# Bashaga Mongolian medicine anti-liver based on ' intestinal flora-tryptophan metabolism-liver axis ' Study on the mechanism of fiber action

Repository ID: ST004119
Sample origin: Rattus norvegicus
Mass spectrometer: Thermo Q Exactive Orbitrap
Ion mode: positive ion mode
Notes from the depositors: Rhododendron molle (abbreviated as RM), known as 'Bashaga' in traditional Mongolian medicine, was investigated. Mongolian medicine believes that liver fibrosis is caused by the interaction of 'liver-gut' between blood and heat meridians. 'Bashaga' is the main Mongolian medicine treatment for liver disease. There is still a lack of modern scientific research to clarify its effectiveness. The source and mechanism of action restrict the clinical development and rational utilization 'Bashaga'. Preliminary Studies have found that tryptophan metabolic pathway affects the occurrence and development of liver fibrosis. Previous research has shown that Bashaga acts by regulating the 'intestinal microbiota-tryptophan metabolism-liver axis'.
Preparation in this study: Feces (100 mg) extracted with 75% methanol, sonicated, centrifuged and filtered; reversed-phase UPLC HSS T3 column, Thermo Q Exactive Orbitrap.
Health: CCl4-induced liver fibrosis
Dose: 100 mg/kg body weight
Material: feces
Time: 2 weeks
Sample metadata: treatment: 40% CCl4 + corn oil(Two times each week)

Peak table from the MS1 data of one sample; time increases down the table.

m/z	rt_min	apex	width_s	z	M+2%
186.9810	10.50	2.0e6	60	-	-
223.9883	10.50	1.3e6	65	-	-
350.2898	10.50	1.3e6	11	-	-
355.2452	10.50	1.2e6	9	-	-
411.3257	10.50	1.1e6	15	1	-
173.1285	10.50	9.5e5	9	-	-
196.0169	10.50	9.4e5	64	-	-
273.2574	10.50	8.3e5	9	-	-
179.9855	10.50	6.9e5	64	-	-
380.3155	10.50	6.7e5	13	-	-
333.2630	10.50	6.7e5	9	-	-
446.2641	10.50	6.1e5	30	2	-
340.2845	10.50	5.9e5	13	-	-
142.9836	10.50	5.5e5	43	-	-
221.0119	10.50	3.4e5	58	-	-
108.0232	10.50	3.1e5	15	-	-
166.9908	10.50	2.7e5	56	-	-
354.9316	10.50	2.3e5	17	-	-
101.5092	10.50	2.0e5	28	-	-
109.0227	10.53	1.6e6	17	-	-
109.5220	10.53	1.2e6	50	-	-
158.9861	10.53	9.3e5	41	-	-
165.9829	10.53	9.3e5	103	-	-
152.9949	10.53	7.5e5	58	-	-
153.9933	10.53	5.4e5	39	-	-
130.5333	10.53	5.2e5	62	-	-
282.9102	10.53	3.0e5	21	-	-
188.9786	10.53	3.0e5	52	-	-
558.3842	10.53	2.9e5	112	-	-
143.9589	10.53	2.8e5	45	-	-
508.3762	10.53	2.7e5	19	-	-
180.9897	10.53	2.3e5	62	-	-
207.0174	10.57	2.8e6	52	1	43
465.3338	10.57	2.2e6	11	1	-
294.2790	10.57	1.9e6	13	1	-
407.3305	10.57	1.7e6	11	1	-
329.2472	10.57	1.5e6	9	1	-
336.2894	10.57	1.4e6	9	-	-
100.5104	10.57	1.3e6	58	-	-
132.0352	10.57	1.0e6	24	-	-
201.9757	10.57	8.7e5	69	-	-
133.5301	10.57	5.5e5	37	-	-
330.2999	10.57	4.5e5	17	-	-
153.0110	10.57	4.5e5	60	-	-
165.9909	10.57	4.5e5	47	-	-
203.9710	10.57	4.1e5	30	-	-
100.9570	10.57	3.1e5	39	-	-
374.2247	10.57	3.1e5	15	-	-
670.3633	10.57	2.7e5	71	-	-
211.0102	10.57	2.0e5	13	-	-
167.9861	10.57	2.0e5	28	-	-
243.0023	10.57	1.9e5	41	-	-
429.3360	10.61	2.5e6	17	1	-
440.2893	10.61	2.0e6	13	-	-
143.9809	10.61	1.5e6	58	-	-
471.3442	10.61	1.1e6	9	-	-
140.9956	10.61	1.0e6	58	-	-
431.3521	10.61	9.2e5	13	1	-
114.0169	10.61	7.0e5	47	-	-
344.3157	10.61	6.8e5	11	-	-
130.1539	10.61	6.1e5	41	-	-
165.0910	10.61	4.2e5	13	-	-
201.2333	10.61	4.1e5	50	-	-
702.2116	10.61	2.9e5	15	-	-
199.9753	10.61	2.7e5	15	-	-
677.4608	10.61	2.5e5	13	-	-
703.2130	10.61	2.2e5	13	-	-
200.2678	10.61	2.2e5	28	-	-
100.0141	10.61	2.1e5	32	-	-
200.3137	10.61	2.0e5	13	-	-
382.2433	10.61	1.9e5	28	-	-
390.3000	10.64	8.4e5	6	-	-
141.9586	10.64	7.2e5	56	-	-
130.1544	10.64	6.3e5	37	-	-
540.5346	10.64	5.9e5	11	-	-
130.1636	10.64	5.4e5	58	-	-
198.0172	10.64	3.0e5	45	-	-
614.3528	10.64	2.0e5	17	-	-
205.0170	10.68	2.3e6	77	-	-
372.3471	10.68	1.8e6	11	-	-
309.2421	10.68	1.7e6	9	-	-
397.3466	10.68	1.3e6	15	1	-
163.9905	10.68	1.1e6	77	-	-
381.3149	10.68	6.8e5	11	-	-
303.2318	10.68	5.4e5	9	-	-
633.4353	10.68	5.3e5	19	2	-
111.9847	10.68	5.0e5	45	-	-
182.0178	10.68	4.1e5	58	-	-
655.4489	10.68	4.0e5	17	-	-
145.9806	10.68	3.5e5	56	-	-
130.9665	10.68	2.8e5	30	-	-
635.9141	10.68	2.5e5	9	-	-
338.3414	10.71	2.6e6	15	1	-
463.2814	10.71	1.2e6	6	-	-
191.1066	10.71	1.0e6	9	-	-
497.3237	10.71	9.7e5	9	1	-
378.3340	10.71	8.9e5	11	-	-
457.3307	10.71	8.3e5	13	1	-
425.3047	10.71	6.8e5	15	-	-
398.3862	10.71	3.9e5	43	-	-
224.0115	10.71	2.5e5	43	-	-
382.1854	10.71	2.4e5	15	-	-
162.9070	10.71	2.3e5	24	-	-
489.2306	10.71	2.2e5	28	-	-
531.3482	10.71	2.1e5	17	-	-
443.1823	10.71	1.9e5	17	-	-
110.5221	10.75	2.7e6	52	-	-
313.2735	10.75	1.6e6	11	-	-
613.9012	10.75	3.4e5	17	2	-
155.9907	10.75	2.8e5	43	-	-
132.1020	10.75	2.5e5	24	-	-
200.2191	10.75	2.4e5	22	-	-
573.3333	10.79	2.4e6	9	-	-
361.1667	10.79	1.3e6	6	-	-
611.4244	10.79	9.3e5	30	2	-
469.2926	10.79	6.5e5	9	-	-
340.3207	10.79	5.5e5	13	-	-
306.2791	10.79	5.3e5	13	-	-
129.1469	10.79	2.8e5	11	-	-
123.0919	10.79	2.3e5	19	-	-
585.4146	10.82	2.7e6	6	-	-
405.3514	10.82	2.6e6	9	-	-
391.3204	10.82	2.0e6	9	-	-
589.4098	10.82	1.8e6	19	2	-
217.1952	10.82	1.8e6	9	-	-
311.2578	10.82	1.5e6	13	-	-
567.8989	10.82	1.5e6	15	-	-
547.8620	10.82	1.5e6	19	2	-
399.3256	10.82	1.4e6	11	1	-
354.3001	10.82	1.1e6	15	-	-
411.3257	10.82	8.9e5	15	-	-
591.8877	10.82	8.4e5	15	2	-
524.3743	10.82	8.0e5	19	-	-
175.1482	10.82	7.2e5	9	-	-
359.1667	10.82	6.4e5	9	-	-
606.3890	10.82	5.2e5	9	-	-
161.1324	10.82	4.2e5	22	-	-
230.1398	10.82	4.2e5	83	-	-
537.3943	10.82	4.1e5	9	-	-
475.2850	10.82	4.0e5	28	2	-
229.1949	10.82	3.9e5	17	-	-
605.4215	10.82	3.7e5	39	-	-
337.2736	10.82	3.1e5	9	-	-
513.3013	10.82	3.1e5	9	-	-
395.3667	10.82	2.9e5	17	-	-
309.2786	10.82	2.8e5	11	-	-
399.2125	10.82	2.6e5	30	-	-
186.2217	10.82	2.3e5	11	-	-
187.1265	10.82	2.0e5	19	-	-
394.3312	10.86	2.6e6	6	1	-
333.2398	10.86	2.2e6	17	1	-
525.8490	10.86	1.9e6	24	1	-
569.8750	10.86	1.4e6	22	2	-
451.3181	10.86	1.2e6	9	-	-
397.3827	10.86	1.2e6	39	-	-
433.3308	10.86	9.0e5	6	-	-
822.5565	10.86	5.8e5	21	1	-
573.4507	10.86	4.4e5	26	-	-
182.0223	10.86	3.9e5	43	-	-
200.2526	10.86	3.2e5	49	-	-
571.3794	10.86	3.0e5	19	-	-
304.2998	10.86	3.0e5	39	-	-
443.3134	10.86	2.2e5	11	-	-
473.3623	10.89	9.5e5	6	-	-
381.2046	10.89	9.0e5	6	-	-
485.3237	10.89	8.3e5	17	1	-
866.5820	10.89	4.2e5	24	-	-
384.3338	10.89	2.5e5	22	-	-
370.3548	10.93	1.5e6	28	-	-
479.2363	10.93	2.1e5	39	-	-
282.2789	10.96	2.0e6	17	1	-
503.8358	10.96	1.9e6	28	2	-
734.5038	10.96	1.8e6	15	1	-
439.3186	10.96	1.4e6	15	1	-
526.3509	10.96	1.1e6	17	2	-
778.5298	10.96	1.1e6	19	1	-
513.3374	10.96	1.0e6	17	1	-
492.8448	10.96	6.1e5	17	-	-
739.4589	10.96	5.1e5	24	1	-
783.4851	10.96	4.8e5	26	-	-
587.4245	10.96	4.4e5	17	-	-
639.5159	10.96	3.9e5	17	-	-
989.6370	10.96	3.7e5	9	-	-
111.0668	10.96	3.6e5	32	-	-
629.4382	10.96	3.3e5	24	-	-
367.3359	10.96	3.3e5	26	-	-
827.5111	10.96	3.1e5	21	-	-
465.1651	10.96	3.1e5	21	-	-
665.4947	10.96	3.0e5	13	-	-
506.3137	10.96	2.8e5	28	-	-
437.3034	10.96	2.4e5	32	-	-
126.0664	10.96	2.1e5	41	-	-
690.4774	11.00	2.8e6	13	1	9
256.2633	11.00	2.4e6	11	-	-
189.1637	11.00	2.3e6	9	-	-
602.4259	11.00	2.2e6	11	1	-
646.4512	11.00	2.2e6	13	1	-
217.1951	11.00	1.6e6	9	-	-
339.1624	11.00	1.2e6	6	-	-
138.9953	11.00	1.1e6	62	-	-
